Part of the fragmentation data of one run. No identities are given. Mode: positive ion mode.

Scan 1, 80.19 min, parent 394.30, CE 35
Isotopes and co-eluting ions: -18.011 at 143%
243.472 <303> / 292.323 <559> / 323.235 <389> / 376.652 <999> / 377.553 <886>

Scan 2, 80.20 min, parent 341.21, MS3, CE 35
135.116 <94> / 173.072 <143> / 182.879 <55> / 233.368 <78> / 243.251 <35> / 251.340 <188> /
253.263 <52> / 283.300 <41> / 299.144 <33> / 323.317 <999>

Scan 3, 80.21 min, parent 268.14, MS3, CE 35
212.113 <999> / 252.141 <36>

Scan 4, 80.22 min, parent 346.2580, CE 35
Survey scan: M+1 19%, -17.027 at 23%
211.137 <147> / 251.284 <147> / 266.837 <204> / 275.213 <251> / 279.266 <584> / 293.273 <293> /
310.245 <370> / 311.137 <349> / 328.151 <999> / 328.908 <428>

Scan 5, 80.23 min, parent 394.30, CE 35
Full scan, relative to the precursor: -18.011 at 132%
197.155 <408> / 225.848 <174> / 275.156 <426> / 343.981 <746> / 345.171 <402> / 349.271 <212> /
358.812 <261> / 362.845 <273> / 376.240 <999> / 377.287 <298>

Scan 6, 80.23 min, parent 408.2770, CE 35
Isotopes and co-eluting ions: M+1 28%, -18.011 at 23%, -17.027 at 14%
229.171 <105> / 257.171 <165> / 337.146 <134> / 341.346 <754> / 359.141 <104> / 362.699 <131> /
364.346 <142> / 372.295 <135> / 373.329 <268> / 390.458 <999>

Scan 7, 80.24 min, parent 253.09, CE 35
151.020 <631> / 151.922 <146> / 167.061 <102> / 196.995 <80> / 207.134 <177> / 211.193 <176> /
217.107 <354> / 225.242 <99> / 235.029 <999> / 238.073 <170>

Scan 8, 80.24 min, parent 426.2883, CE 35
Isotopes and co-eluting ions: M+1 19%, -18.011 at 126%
240.086 <186> / 243.825 <256> / 326.224 <267> / 335.284 <272> / 339.270 <337> / 356.957 <198> /
360.313 <179> / 367.708 <260> / 394.996 <353> / 408.188 <999>

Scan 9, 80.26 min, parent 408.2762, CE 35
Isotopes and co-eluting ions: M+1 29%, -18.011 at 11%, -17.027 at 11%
171.887 <130> / 271.328 <871> / 303.069 <379> / 323.233 <833> / 355.672 <264> / 390.456 <999> /
391.214 <263>

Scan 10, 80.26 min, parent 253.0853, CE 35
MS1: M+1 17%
140.987 <59> / 151.013 <322> / 168.843 <104> / 193.158 <54> / 197.077 <63> / 198.947 <55> /
217.193 <202> / 225.268 <259> / 235.045 <999> / 237.851 <64>

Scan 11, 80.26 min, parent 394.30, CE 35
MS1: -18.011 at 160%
121.136 <92> / 236.961 <144> / 299.193 <114> / 307.195 <100> / 341.323 <999> / 345.193 <234> /
363.306 <369> / 367.296 <179> / 376.152 <879> / 377.363 <244>

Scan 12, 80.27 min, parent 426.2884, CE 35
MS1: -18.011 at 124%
281.296 <110> / 313.237 <78> / 357.303 <206> / 368.153 <76> / 377.036 <223> / 390.287 <119> /
400.725 <109> / 408.189 <999> / 409.450 <160> / 417.440 <117>

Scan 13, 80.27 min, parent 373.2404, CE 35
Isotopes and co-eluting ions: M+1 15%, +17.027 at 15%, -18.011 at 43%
265.200 <143> / 279.163 <394> / 281.289 <83> / 283.293 <258> / 324.871 <77> / 343.255 <246> /
355.247 <974> / 358.206 <999> / 359.261 <127> / 363.837 <65>

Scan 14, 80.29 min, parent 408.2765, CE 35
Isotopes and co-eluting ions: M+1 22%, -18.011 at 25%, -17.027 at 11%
185.111 <87> / 283.216 <81> / 284.913 <130> / 305.264 <105> / 323.302 <362> / 341.315 <309> /
359.074 <180> / 372.985 <447> / 390.249 <999> / 391.129 <170>

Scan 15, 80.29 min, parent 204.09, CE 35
83.949 <74> / 95.915 <109> / 113.986 <463> / 126.027 <602> / 138.072 <278> / 143.909 <999> /
144.955 <128> / 155.892 <119> / 168.045 <768> / 186.093 <591>

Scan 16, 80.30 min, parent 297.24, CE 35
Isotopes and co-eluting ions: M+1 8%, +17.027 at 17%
158.901 <38> / 169.184 <38> / 187.140 <39> / 197.114 <81> / 221.199 <41> / 236.900 <45> /
239.177 <61> / 243.130 <129> / 261.103 <142> / 279.160 <999>

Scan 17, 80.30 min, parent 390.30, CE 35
323.401 <34> / 341.355 <999> / 355.166 <31> / 359.124 <148> / 372.406 <23>

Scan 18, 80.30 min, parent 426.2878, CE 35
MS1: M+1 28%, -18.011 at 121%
337.717 <109> / 377.167 <112> / 380.268 <123> / 390.986 <445> / 407.719 <187> / 408.332 <999> /
409.366 <147> / 410.497 <226> / 417.362 <113> / 423.946 <112>

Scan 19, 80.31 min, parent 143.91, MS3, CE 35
97.984 <40> / 125.973 <999>

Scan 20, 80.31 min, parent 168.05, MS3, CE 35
109.890 <483> / 122.043 <101> / 125.952 <999> / 126.632 <86> / 137.966 <162> / 149.877 <639>

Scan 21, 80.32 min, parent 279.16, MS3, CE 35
96.929 <275> / 125.109 <350> / 169.252 <281> / 174.927 <283> / 176.821 <347> / 191.106 <384> /
221.186 <999> / 237.116 <500> / 243.145 <430> / 261.156 <771>

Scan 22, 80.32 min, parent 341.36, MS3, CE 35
175.069 <30> / 188.989 <21> / 231.131 <23> / 323.340 <999>

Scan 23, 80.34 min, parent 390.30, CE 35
341.310 <999> / 354.902 <50> / 358.978 <182> / 372.195 <31>

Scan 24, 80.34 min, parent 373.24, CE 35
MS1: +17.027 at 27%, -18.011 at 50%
160.979 <187> / 279.238 <465> / 281.219 <311> / 283.282 <156> / 288.922 <138> / 337.392 <316> /
343.291 <299> / 355.208 <999> / 358.164 <888> / 359.102 <163>

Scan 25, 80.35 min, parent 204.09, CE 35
95.923 <106> / 113.994 <538> / 125.977 <397> / 126.991 <57> / 138.041 <251> / 144.008 <851> /
145.018 <55> / 155.989 <141> / 167.935 <999> / 186.023 <490>

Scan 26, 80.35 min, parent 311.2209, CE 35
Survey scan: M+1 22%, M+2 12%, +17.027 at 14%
233.170 <28> / 251.192 <32> / 253.112 <52> / 275.207 <210> / 293.145 <999> / 302.184 <24>

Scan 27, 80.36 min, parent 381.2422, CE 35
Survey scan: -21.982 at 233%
291.266 <31> / 337.246 <62> / 339.150 <23> / 345.336 <24> / 360.024 <31> / 363.328 <999> /
372.387 <29>

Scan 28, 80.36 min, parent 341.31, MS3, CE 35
323.299 <999>

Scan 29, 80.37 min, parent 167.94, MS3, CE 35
108.121 <244> / 110.030 <935> / 121.962 <152> / 125.960 <999> / 137.945 <589> / 149.685 <616>

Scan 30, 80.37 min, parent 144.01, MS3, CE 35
125.887 <999>

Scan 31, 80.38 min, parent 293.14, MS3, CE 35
126.995 <171> / 183.318 <453> / 209.260 <205> / 215.053 <268> / 225.190 <115> / 231.860 <320> /
235.513 <298> / 275.176 <999>

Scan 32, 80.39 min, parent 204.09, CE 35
95.899 <199> / 96.900 <68> / 113.942 <412> / 125.995 <442> / 137.933 <286> / 143.922 <999> /
150.041 <85> / 156.005 <249> / 167.935 <906> / 185.996 <511>

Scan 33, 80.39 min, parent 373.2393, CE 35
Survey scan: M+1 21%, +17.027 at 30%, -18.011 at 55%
201.147 <75> / 279.191 <88> / 281.345 <112> / 283.332 <290> / 343.340 <171> / 345.902 <79> /
355.281 <999> / 358.138 <536> / 359.268 <106> / 364.207 <59>

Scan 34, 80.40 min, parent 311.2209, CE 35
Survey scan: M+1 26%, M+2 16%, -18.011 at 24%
109.013 <21> / 209.020 <22> / 223.022 <44> / 236.947 <59> / 251.279 <39> / 253.129 <77> /
269.180 <52> / 275.159 <147> / 293.168 <999>

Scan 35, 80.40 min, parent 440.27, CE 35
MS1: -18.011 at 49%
267.124 <226> / 327.193 <170> / 350.038 <283> / 380.202 <236> / 400.022 <235> / 404.356 <414> /
409.399 <199> / 421.293 <201> / 422.274 <999> / 423.174 <208>

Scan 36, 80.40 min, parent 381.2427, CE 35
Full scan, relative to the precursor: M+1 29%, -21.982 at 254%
200.173 <67> / 227.784 <35> / 263.088 <49> / 290.743 <61> / 319.234 <29> / 321.389 <57> /
323.396 <70> / 335.247 <35> / 345.083 <39> / 363.258 <999>

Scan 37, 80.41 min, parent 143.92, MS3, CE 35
126.070 <999>

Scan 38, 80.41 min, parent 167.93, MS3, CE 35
108.134 <129> / 109.956 <556> / 121.892 <40> / 125.874 <999> / 137.898 <169> / 140.160 <30> /
150.033 <164>

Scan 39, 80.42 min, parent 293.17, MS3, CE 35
136.925 <72> / 181.199 <69> / 197.188 <155> / 209.064 <103> / 211.072 <70> / 221.299 <90> /
232.984 <79> / 251.110 <133> / 265.055 <66> / 275.304 <999>

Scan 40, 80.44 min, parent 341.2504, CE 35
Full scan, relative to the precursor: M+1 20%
247.268 <67> / 323.325 <999>

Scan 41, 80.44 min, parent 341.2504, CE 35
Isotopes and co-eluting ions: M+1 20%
307.237 <30> / 312.079 <22> / 325.233 <999>

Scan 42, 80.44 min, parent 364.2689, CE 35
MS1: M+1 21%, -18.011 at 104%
136.896 <194> / 182.879 <102> / 305.121 <487> / 318.329 <142> / 327.862 <173> / 335.235 <310> /
346.186 <999> / 347.226 <681> / 348.969 <123> / 355.248 <227>

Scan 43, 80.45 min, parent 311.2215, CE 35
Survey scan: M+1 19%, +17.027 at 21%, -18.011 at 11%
197.126 <21> / 252.938 <26> / 265.105 <30> / 267.035 <26> / 269.070 <22> / 275.168 <105> /
293.243 <999>

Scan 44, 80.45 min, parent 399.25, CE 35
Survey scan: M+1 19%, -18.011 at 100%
124.999 <102> / 213.013 <101> / 270.716 <225> / 297.315 <281> / 299.302 <243> / 309.269 <385> /
310.311 <234> / 353.373 <130> / 363.355 <141> / 381.260 <999>

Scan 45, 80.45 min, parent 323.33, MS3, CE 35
121.007 <191> / 169.109 <141> / 209.212 <145> / 241.272 <163> / 245.395 <312> / 247.090 <383> /
279.155 <118> / 281.326 <288> / 295.465 <354> / 305.341 <999>

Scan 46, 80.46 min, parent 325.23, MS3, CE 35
116.937 <70> / 129.055 <43> / 137.050 <89> / 149.114 <42> / 150.771 <43> / 168.949 <74> /
171.158 <63> / 241.314 <43> / 247.356 <248> / 307.255 <999>

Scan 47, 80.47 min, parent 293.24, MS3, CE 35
174.990 <134> / 199.202 <152> / 209.234 <297> / 229.363 <275> / 235.159 <325> / 239.433 <154> /
251.454 <247> / 257.618 <341> / 265.071 <119> / 275.288 <999>

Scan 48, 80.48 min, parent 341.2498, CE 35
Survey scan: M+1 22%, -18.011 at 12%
121.033 <25> / 135.103 <23> / 147.012 <28> / 247.228 <24> / 323.252 <999>

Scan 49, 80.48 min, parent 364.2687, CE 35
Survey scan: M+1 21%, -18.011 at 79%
134.991 <196> / 176.921 <267> / 184.992 <206> / 191.127 <318> / 282.714 <255> / 294.994 <211> /
319.943 <209> / 329.077 <439> / 346.173 <999> / 347.181 <434>

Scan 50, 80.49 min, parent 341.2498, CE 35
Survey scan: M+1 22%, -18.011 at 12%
307.301 <61> / 325.228 <999>

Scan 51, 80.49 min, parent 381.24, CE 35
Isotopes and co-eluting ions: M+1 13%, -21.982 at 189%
205.083 <27> / 255.303 <34> / 260.132 <38> / 263.005 <26> / 264.190 <41> / 291.165 <45> /
293.124 <31> / 321.187 <69> / 363.302 <999> / 371.882 <69>

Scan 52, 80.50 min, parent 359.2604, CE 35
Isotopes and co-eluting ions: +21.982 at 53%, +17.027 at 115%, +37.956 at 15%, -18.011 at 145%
151.048 <120> / 230.185 <96> / 235.225 <234> / 251.189 <81> / 253.303 <119> / 275.271 <173> /
310.832 <222> / 328.916 <357> / 342.213 <999> / 342.923 <151>

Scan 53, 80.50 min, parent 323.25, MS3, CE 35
135.123 <230> / 142.949 <187> / 149.212 <148> / 163.172 <169> / 171.009 <258> / 183.146 <169> /
245.323 <242> / 247.161 <435> / 287.427 <338> / 305.253 <999>

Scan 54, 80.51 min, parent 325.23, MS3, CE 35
135.195 <54> / 149.081 <57> / 151.068 <67> / 165.121 <105> / 170.885 <71> / 184.800 <102> /
197.130 <57> / 225.274 <62> / 247.320 <287> / 307.380 <999>

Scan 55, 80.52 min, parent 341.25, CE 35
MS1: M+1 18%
149.151 <30> / 175.134 <23> / 247.212 <39> / 305.240 <24> / 323.271 <999>

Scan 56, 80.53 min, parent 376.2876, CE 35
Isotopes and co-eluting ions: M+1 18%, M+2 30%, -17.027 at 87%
123.117 <111> / 294.995 <268> / 313.361 <106> / 327.033 <506> / 340.650 <462> / 341.393 <400> /
346.013 <106> / 352.785 <181> / 357.866 <339> / 359.208 <999>

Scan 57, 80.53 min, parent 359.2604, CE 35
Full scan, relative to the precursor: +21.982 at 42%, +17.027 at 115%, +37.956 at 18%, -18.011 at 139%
238.984 <24> / 247.287 <44> / 251.292 <234> / 315.370 <24> / 341.237 <999> / 342.169 <41>

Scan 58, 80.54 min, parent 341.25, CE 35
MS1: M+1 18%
307.262 <67> / 325.291 <999>

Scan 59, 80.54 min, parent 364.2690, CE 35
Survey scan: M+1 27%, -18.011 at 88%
127.063 <158> / 163.191 <124> / 165.022 <150> / 202.018 <132> / 251.194 <126> / 274.233 <158> /
305.321 <181> / 328.882 <197> / 346.215 <999> / 347.118 <362>

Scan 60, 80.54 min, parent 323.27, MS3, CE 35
135.115 <168> / 168.999 <279> / 183.046 <164> / 197.127 <134> / 245.302 <272> / 247.283 <247> /
281.298 <167> / 287.329 <284> / 295.384 <131> / 305.259 <999>

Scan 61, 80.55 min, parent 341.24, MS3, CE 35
135.211 <172> / 186.824 <114> / 201.073 <428> / 275.035 <81> / 285.300 <158> / 287.170 <56> /
305.675 <168> / 323.382 <999>

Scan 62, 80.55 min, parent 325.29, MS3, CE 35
95.115 <73> / 157.039 <73> / 169.133 <117> / 186.716 <57> / 204.070 <44> / 224.891 <54> /
237.276 <56> / 247.241 <260> / 289.327 <43> / 307.293 <999>

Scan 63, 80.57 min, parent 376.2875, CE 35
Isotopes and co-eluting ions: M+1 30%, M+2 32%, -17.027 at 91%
197.195 <63> / 227.071 <72> / 246.824 <95> / 277.250 <101> / 315.168 <139> / 327.210 <329> /
340.185 <110> / 341.257 <625> / 345.240 <180> / 358.847 <999>

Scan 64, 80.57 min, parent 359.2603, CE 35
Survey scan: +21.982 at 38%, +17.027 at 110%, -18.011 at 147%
235.141 <25> / 251.213 <161> / 265.291 <91> / 271.198 <23> / 273.314 <21> / 313.133 <32> /
323.223 <72> / 341.272 <999> / 342.126 <32>

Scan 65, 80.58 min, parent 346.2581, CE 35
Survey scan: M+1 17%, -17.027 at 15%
193.020 <323> / 196.891 <665> / 218.009 <269> / 254.751 <293> / 293.098 <825> / 295.740 <253> /
310.103 <265> / 314.733 <310> / 328.175 <999> / 328.984 <795>

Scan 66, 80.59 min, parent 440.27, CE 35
151.171 <127> / 352.167 <89> / 353.396 <73> / 366.950 <124> / 387.184 <174> / 403.971 <76> /
409.261 <78> / 411.045 <94> / 422.148 <999> / 423.159 <296>

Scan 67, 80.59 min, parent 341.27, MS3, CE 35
148.905 <78> / 219.364 <79> / 233.189 <352> / 245.248 <89> / 247.160 <271> / 251.230 <237> /
283.051 <71> / 298.430 <78> / 299.244 <65> / 323.316 <999>

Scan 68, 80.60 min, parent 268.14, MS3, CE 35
212.158 <999> / 252.237 <87>

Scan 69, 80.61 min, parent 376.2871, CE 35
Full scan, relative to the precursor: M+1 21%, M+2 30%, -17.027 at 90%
165.152 <174> / 246.741 <362> / 297.045 <171> / 318.033 <250> / 327.045 <232> / 341.248 <999> /
357.901 <197> / 359.168 <545>

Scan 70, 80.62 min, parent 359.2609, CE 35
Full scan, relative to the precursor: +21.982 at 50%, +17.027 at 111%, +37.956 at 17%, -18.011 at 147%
247.142 <47> / 251.304 <155> / 265.278 <89> / 313.304 <30> / 323.117 <47> / 341.217 <999> /
342.016 <48>

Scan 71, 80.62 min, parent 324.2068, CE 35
211.969 <53> / 268.223 <999>

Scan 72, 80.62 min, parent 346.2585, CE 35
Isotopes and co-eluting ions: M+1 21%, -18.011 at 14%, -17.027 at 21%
197.008 <302> / 199.097 <354> / 211.093 <242> / 235.269 <274> / 275.266 <497> / 310.364 <551> /
311.061 <351> / 314.667 <435> / 328.178 <999> / 329.105 <528>

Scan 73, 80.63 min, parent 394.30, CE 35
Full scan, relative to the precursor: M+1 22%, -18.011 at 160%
123.072 <183> / 223.277 <150> / 236.244 <187> / 285.149 <157> / 328.708 <108> / 341.318 <631> /
376.156 <122> / 377.184 <999> / 379.097 <153> / 384.808 <143>

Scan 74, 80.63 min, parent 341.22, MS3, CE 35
109.057 <133> / 135.061 <181> / 185.072 <251> / 187.100 <254> / 233.190 <108> / 251.364 <282> /
262.475 <74> / 299.422 <170> / 323.428 <999>

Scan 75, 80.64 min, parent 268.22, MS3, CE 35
212.054 <999> / 252.181 <80>

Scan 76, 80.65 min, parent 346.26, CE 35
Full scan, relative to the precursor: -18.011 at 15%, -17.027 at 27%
199.178 <245> / 251.032 <191> / 253.116 <207> / 275.217 <385> / 293.167 <467> / 309.737 <149> /
310.866 <382> / 314.970 <231> / 328.201 <999> / 329.163 <812>

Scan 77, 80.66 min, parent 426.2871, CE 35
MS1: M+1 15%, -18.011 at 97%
172.913 <172> / 267.265 <127> / 331.159 <121> / 338.416 <112> / 367.092 <114> / 373.143 <93> /
377.195 <307> / 380.345 <90> / 385.111 <123> / 408.211 <999>

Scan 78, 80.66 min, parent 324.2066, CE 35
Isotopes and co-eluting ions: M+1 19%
268.245 <999>

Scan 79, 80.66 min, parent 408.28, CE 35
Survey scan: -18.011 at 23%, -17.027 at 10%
235.113 <92> / 243.185 <168> / 264.902 <89> / 271.230 <77> / 318.054 <129> / 341.261 <673> /
362.141 <113> / 364.687 <190> / 390.271 <999> / 391.095 <408>

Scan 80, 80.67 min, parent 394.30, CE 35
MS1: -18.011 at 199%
156.977 <101> / 226.040 <157> / 239.192 <110> / 256.989 <98> / 332.390 <228> / 345.269 <999> /
359.134 <176> / 375.966 <464> / 376.722 <92> / 384.854 <250>

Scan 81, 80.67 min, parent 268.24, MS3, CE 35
212.129 <999> / 252.139 <96>

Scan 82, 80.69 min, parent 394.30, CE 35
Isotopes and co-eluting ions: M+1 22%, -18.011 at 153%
170.886 <184> / 297.104 <307> / 299.364 <242> / 320.784 <339> / 341.329 <698> / 345.328 <277> /
353.371 <179> / 373.663 <159> / 376.248 <999> / 377.271 <951>

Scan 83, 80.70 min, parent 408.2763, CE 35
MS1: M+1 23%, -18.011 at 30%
139.005 <155> / 201.101 <196> / 323.347 <606> / 333.231 <171> / 341.340 <999> / 343.199 <147> /
357.333 <163> / 374.188 <161> / 390.188 <454> / 390.834 <175>

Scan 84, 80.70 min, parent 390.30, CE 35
341.296 <999> / 355.090 <81> / 359.246 <142> / 372.179 <40> / 373.144 <42> / 381.120 <43>

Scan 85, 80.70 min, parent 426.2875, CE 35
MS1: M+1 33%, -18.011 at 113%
180.837 <155> / 266.301 <152> / 285.021 <218> / 298.211 <267> / 341.045 <135> / 349.421 <400> /
385.096 <173> / 391.367 <135> / 408.301 <999> / 409.347 <554>

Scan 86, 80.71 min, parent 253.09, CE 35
150.948 <424> / 151.937 <89> / 167.169 <123> / 169.067 <153> / 206.966 <87> / 211.170 <129> /
225.088 <243> / 231.965 <105> / 235.163 <999> / 237.970 <124>

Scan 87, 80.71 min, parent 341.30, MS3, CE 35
149.206 <34> / 210.806 <27> / 245.234 <20> / 323.320 <999>

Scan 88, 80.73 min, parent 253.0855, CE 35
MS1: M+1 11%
150.969 <534> / 155.057 <92> / 185.025 <122> / 192.937 <177> / 207.047 <78> / 211.215 <132> /
217.197 <363> / 225.211 <182> / 234.120 <152> / 235.132 <999>

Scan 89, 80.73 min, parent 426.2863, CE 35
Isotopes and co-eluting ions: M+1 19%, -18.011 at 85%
245.212 <58> / 263.214 <62> / 286.055 <150> / 325.761 <138> / 333.920 <90> / 339.392 <79> /
377.033 <124> / 380.202 <99> / 408.212 <999> / 410.354 <89>

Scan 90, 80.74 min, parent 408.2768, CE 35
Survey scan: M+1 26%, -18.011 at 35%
257.301 <125> / 323.285 <262> / 325.164 <76> / 339.353 <118> / 341.357 <626> / 355.218 <267> /
359.127 <227> / 371.131 <92> / 372.933 <219> / 390.390 <999>

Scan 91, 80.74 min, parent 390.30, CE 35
341.306 <999> / 355.251 <55> / 359.143 <146> / 372.401 <30> / 373.187 <36>

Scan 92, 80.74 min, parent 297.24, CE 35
169.207 <28> / 171.093 <40> / 198.886 <26> / 235.282 <49> / 243.166 <146> / 261.050 <155> /
276.205 <38> / 279.249 <999> / 288.109 <27>

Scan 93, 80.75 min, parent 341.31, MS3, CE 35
120.975 <23> / 203.202 <26> / 217.282 <22> / 285.318 <21> / 305.409 <47> / 323.293 <999>

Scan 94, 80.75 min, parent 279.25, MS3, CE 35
121.032 <123> / 168.971 <117> / 182.881 <264> / 203.070 <213> / 209.304 <177> / 221.000 <165> /
237.180 <284> / 243.236 <258> / 251.181 <114> / 261.252 <999>

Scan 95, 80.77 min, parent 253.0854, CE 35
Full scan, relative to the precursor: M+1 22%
142.917 <363> / 150.810 <503> / 167.150 <321> / 174.989 <97> / 177.949 <81> / 195.241 <181> /
199.038 <183> / 216.826 <999> / 235.252 <239> / 238.015 <291>

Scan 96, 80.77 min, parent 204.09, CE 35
95.936 <91> / 113.987 <467> / 125.971 <538> / 137.957 <205> / 143.993 <999> / 144.989 <82> /
149.931 <79> / 155.933 <149> / 167.910 <888> / 186.037 <463>

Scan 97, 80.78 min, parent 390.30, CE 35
341.257 <999> / 355.238 <108> / 359.228 <163> / 372.274 <56> / 373.186 <46>

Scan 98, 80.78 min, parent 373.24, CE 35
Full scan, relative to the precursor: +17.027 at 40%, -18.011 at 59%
131.083 <86> / 167.014 <95> / 170.896 <126> / 281.132 <218> / 282.850 <84> / 339.297 <94> /
343.128 <93> / 355.285 <999> / 358.094 <158> / 364.333 <167>

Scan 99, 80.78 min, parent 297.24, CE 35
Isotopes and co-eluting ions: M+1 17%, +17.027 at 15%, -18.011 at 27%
139.063 <60> / 197.002 <77> / 203.176 <46> / 233.291 <36> / 239.153 <84> / 243.175 <88> /
253.093 <40> / 261.156 <164> / 269.169 <62> / 279.143 <999>

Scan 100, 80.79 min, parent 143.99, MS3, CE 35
98.072 <24> / 126.027 <999>

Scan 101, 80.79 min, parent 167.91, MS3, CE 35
79.866 <94> / 98.092 <72> / 99.025 <58> / 99.980 <103> / 109.920 <601> / 121.963 <191> /
125.934 <999> / 149.949 <272>

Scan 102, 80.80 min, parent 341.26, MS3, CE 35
135.275 <29> / 163.180 <23> / 177.139 <21> / 216.939 <67> / 231.108 <29> / 247.413 <29> /
305.305 <75> / 323.323 <999>

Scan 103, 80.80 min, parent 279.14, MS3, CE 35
109.153 <316> / 121.023 <589> / 134.984 <404> / 168.999 <343> / 203.184 <374> / 221.231 <787> /
237.228 <626> / 243.215 <942> / 251.055 <463> / 261.274 <999>

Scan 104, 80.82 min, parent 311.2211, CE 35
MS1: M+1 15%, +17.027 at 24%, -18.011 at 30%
125.092 <29> / 211.137 <30> / 220.170 <39> / 225.207 <37> / 229.167 <37> / 253.277 <24> /
262.711 <22> / 265.248 <29> / 275.241 <159> / 293.189 <999>

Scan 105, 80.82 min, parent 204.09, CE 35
95.994 <51> / 113.860 <365> / 125.941 <324> / 137.884 <222> / 143.887 <999> / 149.899 <44> /
156.034 <160> / 168.009 <676> / 173.975 <137> / 186.017 <449>

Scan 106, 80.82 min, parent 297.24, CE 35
197.134 <58> / 221.236 <31> / 225.134 <39> / 237.081 <69> / 239.213 <80> / 243.122 <129> /
255.287 <29> / 261.058 <119> / 279.144 <999> / 288.115 <59>

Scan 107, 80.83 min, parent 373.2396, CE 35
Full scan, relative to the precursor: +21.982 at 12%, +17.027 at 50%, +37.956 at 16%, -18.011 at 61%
210.861 <90> / 215.203 <121> / 265.293 <264> / 279.228 <317> / 281.108 <164> / 299.075 <108> /
337.318 <232> / 355.265 <999> / 358.151 <284> / 359.299 <107>

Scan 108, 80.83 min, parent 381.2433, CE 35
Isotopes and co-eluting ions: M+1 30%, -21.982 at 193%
228.004 <21> / 238.047 <31> / 300.824 <27> / 303.239 <20> / 321.121 <57> / 342.400 <33> /
345.312 <52> / 360.312 <33> / 363.264 <999> / 364.035 <25>

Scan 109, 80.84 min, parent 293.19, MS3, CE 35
137.055 <119> / 141.162 <116> / 196.971 <130> / 209.313 <146> / 235.239 <229> / 247.102 <133> /
251.153 <193> / 257.118 <192> / 262.996 <199> / 275.185 <999>

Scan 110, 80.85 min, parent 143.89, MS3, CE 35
125.909 <999>

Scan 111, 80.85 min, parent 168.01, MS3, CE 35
97.831 <72> / 98.888 <23> / 109.069 <68> / 109.973 <502> / 125.962 <742> / 126.930 <158> /
138.086 <116> / 139.973 <189> / 149.969 <999>

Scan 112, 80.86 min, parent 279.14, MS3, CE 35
95.007 <172> / 110.871 <208> / 160.964 <256> / 163.181 <510> / 168.949 <180> / 195.235 <220> /
219.467 <607> / 221.275 <614> / 236.839 <486> / 261.117 <999>

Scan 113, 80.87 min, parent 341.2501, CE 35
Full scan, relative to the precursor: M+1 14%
247.229 <36> / 305.192 <35> / 323.283 <999>

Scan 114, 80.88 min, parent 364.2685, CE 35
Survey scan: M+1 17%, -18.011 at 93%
175.099 <161> / 203.116 <272> / 232.215 <262> / 235.067 <138> / 279.255 <482> / 294.922 <183> /
305.205 <202> / 333.097 <233> / 346.130 <999> / 347.422 <342>

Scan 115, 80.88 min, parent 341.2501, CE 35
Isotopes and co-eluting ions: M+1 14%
247.298 <26> / 307.290 <50> / 312.077 <25> / 325.259 <999>

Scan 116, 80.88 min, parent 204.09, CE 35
96.013 <99> / 113.934 <375> / 125.932 <427> / 126.999 <115> / 137.897 <278> / 144.000 <999> /
144.941 <73> / 156.054 <157> / 167.887 <771> / 186.030 <608>

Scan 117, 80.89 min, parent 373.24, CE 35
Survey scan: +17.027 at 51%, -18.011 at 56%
131.102 <67> / 265.242 <65> / 279.279 <289> / 281.214 <117> / 283.035 <144> / 285.168 <86> /
324.135 <90> / 337.370 <73> / 355.332 <999> / 358.103 <374>

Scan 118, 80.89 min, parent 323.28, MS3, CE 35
116.943 <126> / 135.041 <183> / 169.169 <162> / 171.143 <125> / 183.032 <222> / 221.074 <130> /
245.086 <349> / 247.204 <448> / 281.289 <127> / 305.253 <999>

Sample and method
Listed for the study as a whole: food metagenome, blank sample
Acquired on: LTQ-FT (Thermo Fisher Scientific)
This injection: organism: food metagenome; food: Lactic acid bacteria beverages
Dataset: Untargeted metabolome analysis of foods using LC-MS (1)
